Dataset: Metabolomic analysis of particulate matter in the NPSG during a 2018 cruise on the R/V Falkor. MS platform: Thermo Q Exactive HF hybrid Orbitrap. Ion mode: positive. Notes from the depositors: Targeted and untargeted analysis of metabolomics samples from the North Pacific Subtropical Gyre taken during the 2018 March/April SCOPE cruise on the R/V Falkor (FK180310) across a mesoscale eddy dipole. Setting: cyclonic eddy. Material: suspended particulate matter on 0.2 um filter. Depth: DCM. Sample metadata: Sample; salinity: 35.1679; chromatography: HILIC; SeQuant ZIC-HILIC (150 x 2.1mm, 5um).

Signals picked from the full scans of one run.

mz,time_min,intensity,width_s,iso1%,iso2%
339.180,3.93,5.5e4,12,-,-
385.221,3.93,5.3e4,27,-,-
129.066,3.93,4.9e4,14,-,-
212.136,3.96,4.7e4,10,-,-
85.029,3.96,4.1e4,12,-,-
207.138,3.97,7.9e4,425,-,-
247.167,3.97,5.5e4,104,-,-
107.050,3.97,4.7e4,10,-,-
128.107,3.99,3.9e4,8,-,-
157.170,4.02,4.4e4,12,-,-
397.184,4.02,4.1e4,9,-,-
114.067,4.04,2.4e5,15,-,-
251.985,4.04,7.0e4,147,-,-
256.264,4.04,4.9e4,8,-,-
309.168,4.04,4.6e4,6,-,-
323.147,4.04,3.9e4,6,-,-
113.071,4.05,5.3e4,69,-,-
236.149,4.05,5.1e4,9,-,-
363.221,4.05,5.1e4,13,-,-
284.295,4.05,4.9e4,13,-,-
220.154,4.05,4.9e4,14,-,-
284.149,4.07,4.0e4,6,-,-
367.173,4.08,4.4e4,9,-,-
152.082,4.13,6.9e4,167,-,-
366.249,4.13,4.7e4,29,-,-
434.275,4.13,4.5e4,8,-,-
133.084,4.14,7.3e4,12,-,-
214.108,4.14,4.7e4,24,-,-
359.206,4.14,4.0e4,6,-,-
182.109,4.16,7.0e4,13,-,-
448.255,4.16,5.5e4,48,-,-
323.185,4.16,4.6e4,21,-,-
84.056,4.16,4.2e4,18,-,-
268.155,4.17,5.7e4,76,-,-
140.107,4.17,5.7e4,14,-,-
180.096,4.17,5.6e4,13,-,-
281.174,4.17,5.5e4,8,-,-
338.181,4.17,5.4e4,21,-,-
105.045,4.17,5.0e4,18,-,-
256.155,4.17,4.5e4,9,-,-
141.055,4.19,7.0e4,324,-,-
135.097,4.19,6.0e4,14,-,-
124.004,4.19,5.7e4,42,-,-
184.097,4.19,5.6e4,75,-,-
223.097,4.19,5.5e4,48,-,-
123.007,4.19,4.8e4,12,-,-
134.090,4.21,1.1e5,17,-,-
309.168,4.21,5.4e4,28,-,-
149.082,4.21,4.3e4,7,-,-
137.108,4.22,5.3e4,25,-,-
147.984,4.22,5.1e4,96,-,-
388.233,4.22,4.7e4,13,-,-
230.175,4.22,4.5e4,14,-,-
157.170,4.22,4.0e4,8,-,-
157.122,4.25,5.5e4,62,-,-
292.212,4.25,5.0e4,36,-,-
158.118,4.27,7.6e4,29,-,-
248.186,4.27,4.1e4,9,-,-
244.191,4.28,5.6e4,28,-,-
140.079,4.31,5.0e4,17,-,-
142.123,4.31,4.5e4,11,-,-
177.133,4.33,9.4e4,20,-,-
140.143,4.33,5.9e4,20,-,-
218.103,4.33,5.2e4,42,-,-
359.206,4.33,5.1e4,7,-,-
166.086,4.34,2.6e5,32,-,-
157.086,4.34,2.0e5,361,-,-
146.093,4.34,1.6e5,20,-,-
267.159,4.34,1.5e5,427,-,-
151.123,4.34,1.4e5,451,-,-
231.116,4.34,6.8e4,195,-,-
265.143,4.34,6.0e4,20,-,-
83.086,4.34,5.6e4,106,-,-
341.104,4.34,5.4e4,25,-,-
339.142,4.34,5.3e4,39,-,-
205.122,4.34,5.1e4,17,-,-
221.154,4.34,4.9e4,42,-,-
343.212,4.34,4.8e4,6,-,-
367.173,4.34,4.7e4,7,-,-
244.118,4.34,4.7e4,9,-,-
369.227,4.34,4.0e4,8,-,-
243.207,4.34,4.0e4,10,-,-
385.221,4.36,5.4e4,22,-,-
313.143,4.36,4.6e4,19,-,-
167.154,4.38,4.7e4,14,-,-
126.066,4.39,1.8e5,276,-,-
120.081,4.39,1.7e5,23,-,-
195.081,4.39,9.3e4,58,-,-
195.027,4.39,6.6e4,12,-,-
101.071,4.39,4.7e4,11,-,-
97.102,4.39,4.4e4,16,-,-
128.131,4.41,7.4e4,20,-,-
165.071,4.44,5.6e4,7,-,-
174.137,4.45,1.1e5,19,-,-
244.118,4.48,4.7e4,5,-,-
427.232,4.51,4.3e4,8,-,-
84.081,4.51,4.2e4,8,-,-
205.123,4.56,5.0e4,42,-,-
167.093,4.56,4.4e4,11,-,-
188.092,4.56,4.3e4,11,-,-
239.089,4.58,5.4e4,19,-,-
85.029,4.58,5.1e4,33,-,-
220.154,4.58,4.5e4,5,-,-
244.118,4.58,4.3e4,7,-,-
259.154,4.58,4.3e4,6,-,-
140.143,4.58,4.1e4,6,-,-
192.123,4.59,9.9e4,20,-,-
339.180,4.59,5.3e4,40,-,-
110.105,4.59,4.9e4,35,-,-
287.089,4.59,4.5e4,9,-,-
247.167,4.61,6.5e4,55,-,-
110.069,4.61,5.2e4,6,-,-
297.050,4.62,6.5e4,71,-,-
212.140,4.64,7.2e4,18,-,-
278.212,4.64,5.5e4,33,-,-
230.175,4.64,5.2e4,29,-,-
122.105,4.65,5.6e4,6,-,-
116.107,4.67,2.8e5,244,-,-
85.077,4.67,2.7e5,4,-,-
75.056,4.67,2.6e5,284,-,-
140.082,4.67,1.5e5,4,-,-
113.071,4.67,1.0e5,36,-,-
107.967,4.67,9.6e4,12,-,-
101.108,4.67,9.3e4,107,-,-
117.103,4.67,8.6e4,122,-,-
122.071,4.67,6.9e4,79,-,-
139.086,4.67,6.8e4,194,-,-
367.173,4.67,5.9e4,11,-,-
155.082,4.67,5.7e4,10,-,-
182.118,4.67,4.8e4,6,-,-
381.189,4.68,4.7e4,7,-,-
237.185,4.68,4.1e4,8,-,-
323.185,4.68,3.8e4,7,-,-
198.113,4.70,4.6e4,33,-,-
167.154,4.70,4.2e4,9,-,-
238.108,4.71,5.9e4,17,-,-
343.212,4.71,4.2e4,22,-,-
388.233,4.71,3.7e4,5,-,-
142.086,4.73,4.9e4,7,-,-
309.131,4.73,4.2e4,13,-,-
235.133,4.78,5.6e4,10,-,-
165.071,4.78,5.2e4,13,-,-
240.142,4.78,4.6e4,9,-,-
204.079,4.78,4.5e4,7,-,-
396.223,4.78,4.3e4,6,-,-
277.199,4.78,4.0e4,8,-,-
367.211,4.78,4.0e4,5,-,-
107.050,4.79,4.9e4,19,-,-
196.109,4.81,6.4e4,22,-,-
256.264,4.81,4.5e4,26,-,-
279.158,4.82,5.6e4,42,-,-
268.155,4.82,4.9e4,19,-,-
358.222,4.82,4.9e4,21,-,-
354.213,4.82,3.7e4,4,-,-
159.028,4.84,1.9e5,20,-,-
241.003,4.84,5.0e4,25,-,-
357.153,4.84,4.8e4,40,-,-
183.138,4.85,8.4e4,457,-,-
228.098,4.85,7.1e4,18,-,-
367.173,4.85,4.5e4,5,-,-
406.208,4.85,4.3e4,6,-,-
434.275,4.87,5.7e4,42,-,-
313.144,4.87,5.3e4,21,-,-
397.184,4.87,4.6e4,12,-,-
142.123,4.87,4.0e4,8,-,-
339.180,4.88,5.1e4,14,-,-
105.045,4.88,4.7e4,12,-,-
309.168,4.88,4.7e4,17,-,-
371.206,4.88,4.3e4,14,-,-
345.191,4.90,4.1e4,7,-,-
363.222,4.91,4.3e4,12,-,-
237.185,4.91,4.2e4,6,-,-
200.128,4.93,5.0e4,6,-,-
157.170,4.94,4.6e4,11,-,-
221.154,4.98,5.5e4,30,-,-
244.191,4.98,5.4e4,18,-,-
150.078,4.98,5.0e4,5,-,-
220.155,5.02,5.6e4,18,-,-
284.149,5.02,4.3e4,6,-,-
206.139,5.04,1.4e5,27,-,-
396.223,5.04,5.5e4,15,-,-
359.168,5.04,5.0e4,21,-,-
90.056,5.05,5.3e4,25,-,-
173.081,5.07,6.6e4,180,-,-
142.052,5.07,5.7e4,92,-,-
118.123,5.07,4.6e4,41,-,-
84.056,5.07,4.3e4,15,-,-
296.919,5.07,4.2e4,8,-,-
158.027,5.07,4.1e4,7,-,-
383.205,5.08,6.4e4,32,-,-
140.079,5.10,5.2e4,48,-,-
101.071,5.10,5.1e4,13,-,-
343.212,5.10,4.3e4,11,-,-
130.159,5.12,2.8e5,30,-,-
113.097,5.12,8.6e4,391,-,-
167.118,5.12,5.0e4,65,-,-
313.144,5.12,4.7e4,6,-,-
196.116,5.15,6.1e4,15,-,-
71.050,5.15,5.6e4,77,-,-
259.154,5.15,5.4e4,20,-,-
